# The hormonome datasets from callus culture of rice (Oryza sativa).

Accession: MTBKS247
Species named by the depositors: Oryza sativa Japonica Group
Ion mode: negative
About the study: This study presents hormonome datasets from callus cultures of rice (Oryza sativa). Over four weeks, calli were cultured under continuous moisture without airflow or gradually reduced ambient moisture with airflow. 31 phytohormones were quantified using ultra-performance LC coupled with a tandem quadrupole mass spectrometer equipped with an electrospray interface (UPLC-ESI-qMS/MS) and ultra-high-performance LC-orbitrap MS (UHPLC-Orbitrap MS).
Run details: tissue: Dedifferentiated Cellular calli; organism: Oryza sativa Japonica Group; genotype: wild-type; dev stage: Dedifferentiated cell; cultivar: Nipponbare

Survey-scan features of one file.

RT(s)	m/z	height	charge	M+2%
477	141.056	7.8e4	-	-
477	140.986	3.1e4	-	-
478	136.974	1.4e3	-	-
479	136.999	1.2e3	-	-
479	140.986	3.0e4	-	-
480	137.036	2.8e3	-	-
481	137.061	5.1e3	-	-
482	141.050	8.2e5	-	-
490	136.991	1.3e3	-	-
490	137.019	7.0e2	-	-
491	137.044	1.2e3	-	-
491	136.999	7.0e2	-	-
496	141.038	1.8e3	-	-
497	137.097	1.7e3	-	-
499	141.092	1.1e4	-	-
500	141.045	9.6e2	-	-
500	141.067	7.3e2	-	-
502	140.986	2.2e4	-	-
503	141.056	2.1e4	-	-
504	140.986	2.6e4	-	-
505	136.991	2.2e3	-	-
506	137.044	1.4e3	-	-
506	137.028	1.1e3	-	-
507	136.999	1.1e3	-	-
507	137.080	9.4e2	-	-
508	137.049	1.1e3	-	-
508	137.052	8.2e2	-	-
510	141.002	1.3e3	-	-
513	141.056	1.1e4	-	-
515	137.097	1.4e3	-	-
517	141.038	4.4e3	-	-
518	137.044	1.3e3	-	-
518	141.092	1.6e4	-	-
518	137.061	5.2e3	-	-
520	141.017	2.4e4	-	-
521	140.986	3.1e4	-	-
521	136.999	1.1e3	-	-
521	141.019	1.7e4	-	-
521	137.004	9.3e2	-	-
522	141.031	4.2e3	-	-
523	347.135	5.0e5	-	-
526	349.115	1.0e6	-	-
526	349.151	4.6e5	-	-
528	347.208	2.9e4	-	-
528	347.190	5.3e3	-	-
529	349.187	2.2e7	-	-
531	349.096	4.8e4	-	-
531	347.089	1.6e6	-	-
535	349.178	2.1e4	-	-
536	347.172	7.7e5	-	-
538	347.056	3.6e3	-	-
539	349.052	2.8e3	-	-
542	347.190	3.9e4	-	-
542	347.155	2.5e4	-	-
542	347.099	9.8e3	-	-
542	349.187	3.6e6	-	-
543	349.163	2.0e6	-	-
545	349.152	2.9e5	-	-
547	347.117	3.2e3	-	-
549	347.135	1.7e5	-	-
552	347.117	7.0e3	-	-
553	349.095	7.4e4	-	-
553	347.190	2.1e4	-	-
556	349.159	2.2e3	-	-
558	347.007	1.5e3	-	-
560	347.145	1.6e4	-	-
561	349.105	5.0e4	-	-
561	347.162	5.1e3	-	-
562	349.206	4.4e3	-	-
564	349.132	1.4e4	-	-
564	349.177	1.1e4	-	-
564	347.126	3.2e5	-	-
565	347.171	4.0e5	-	-
566	347.135	3.0e5	-	-
567	349.187	1.6e5	-	-
568	349.115	4.0e4	-	-
568	347.099	6.2e3	-	-
568	349.141	9.0e4	-	-
569	347.080	2.5e3	-	-
573	174.041	2.2e3	-	-
573	179.108	2.0e3	-	-
575	174.078	8.7e2	-	-
575	174.049	1.8e3	-	-
576	179.083	1.4e4	-	-
578	178.999	4.1e3	-	-
579	179.088	2.5e4	-	-
582	179.119	1.8e4	-	-
582	179.014	1.3e4	-	-
584	179.091	7.3e3	-	-
588	179.002	8.3e2	-	-
589	178.994	3.5e3	-	-
589	179.046	2.4e3	-	-
590	174.085	1.3e5	-	-
593	179.054	1.4e4	-	-
594	174.122	7.9e3	-	-
597	174.096	1.7e3	-	-
601	179.108	1.9e3	-	-
605	179.035	1.4e5	-	-
607	179.048	7.3e4	-	-
610	174.049	1.6e3	-	-
611	174.122	1.1e3	-	-
612	174.068	2.2e3	-	-
612	179.002	4.7e4	-	-
612	179.010	8.4e3	-	-
613	174.020	2.0e3	-	-
617	174.092	9.7e2	-	-
618	179.119	4.5e4	-	-
620	174.096	2.8e3	-	-
620	178.978	1.2e4	-	-
625	174.122	4.8e3	-	-
627	179.071	3.6e4	-	-
636	179.079	2.7e3	-	-
636	174.079	8.9e2	-	-
637	179.087	4.6e5	-	-
639	174.085	2.7e5	-	-
640	178.978	8.9e3	-	-
645	179.041	5.7e2	-	-
646	174.056	2.3e4	-	-
649	179.108	1.5e3	-	-
649	179.083	1.5e3	-	-
652	179.056	5.3e3	-	-
653	178.978	1.0e4	-	-
653	178.999	4.4e3	-	-
655	174.078	9.4e2	-	-
657	179.119	1.8e3	-	-
661	174.110	2.5e3	-	-
662	179.071	3.8e5	-	-
663	174.122	1.7e4	-	-
665	179.014	1.1e4	-	-
665	174.096	8.1e2	-	-
666	179.082	2.4e3	-	-
670	174.077	7.9e3	-	-
671	179.061	1.7e3	-	-
673	179.071	3.3e5	-	-
675	179.108	1.8e3	-	-
677	179.082	3.0e3	-	-
680	174.122	1.8e4	-	-
684	179.035	9.9e5	-	-
691	263.150	1.0e4	-	-
691	263.056	2.8e3	-	-
693	269.103	4.8e4	-	-
694	263.112	3.5e4	-	-
696	269.248	1.3e3	-	-
696	263.077	1.9e4	-	-
697	269.151	2.6e3	-	-
701	269.159	1.4e3	-	-
701	263.124	5.5e3	-	-
702	263.104	8.6e3	-	-
702	263.059	8.2e3	-	-
702	263.068	3.3e3	-	-
702	269.151	2.0e3	-	-
705	269.114	6.7e3	-	-
708	263.139	7.0e3	-	-
708	263.041	1.9e3	-	-
710	263.150	2.2e5	-	-
710	269.059	1.8e3	-	-
712	269.151	2.9e3	-	-
713	269.249	1.2e3	-	-
713	262.992	1.0e3	-	-
714	269.043	1.3e3	-	-
716	263.092	2.8e4	-	-
719	263.125	1.9e4	-	-
720	263.113	3.9e3	-	-
721	269.139	4.7e5	-	-
724	269.166	6.6e3	-	-
724	269.088	4.6e3	-	-
726	269.067	8.7e3	-	-
728	269.093	1.2e4	-	-
728	269.151	2.9e3	-	-
729	269.115	3.0e3	-	-
729	263.129	7.7e4	-	-
730	269.248	1.3e3	-	-
731	263.140	1.5e4	-	-
732	269.103	2.1e5	-	-
734	263.076	1.5e4	-	-
736	269.176	1.2e4	-	-
738	269.248	1.0e3	-	-
739	263.150	7.6e6	-	-
741	263.169	1.5e4	-	-
742	263.114	5.3e3	-	-
744	269.093	7.0e4	-	-
746	269.159	3.6e4	-	-
748	263.104	4.5e4	-	-
748	269.077	1.9e3	-	-
749	263.140	4.4e3	-	-
749	269.150	5.4e3	-	-
750	269.005	1.3e3	-	-
751	263.041	1.4e3	-	-
754	269.059	1.4e3	-	-
757	263.092	5.2e4	-	-
760	269.139	1.3e5	-	-
761	263.069	5.1e3	-	-
761	262.976	1.5e3	-	-
762	263.056	3.2e3	-	-
762	263.041	2.0e3	-	-
762	269.059	1.9e3	-	-
764	269.158	1.8e3	-	-
767	269.151	2.3e4	-	-
768	263.150	1.4e5	-	-
769	269.123	6.4e3	-	-
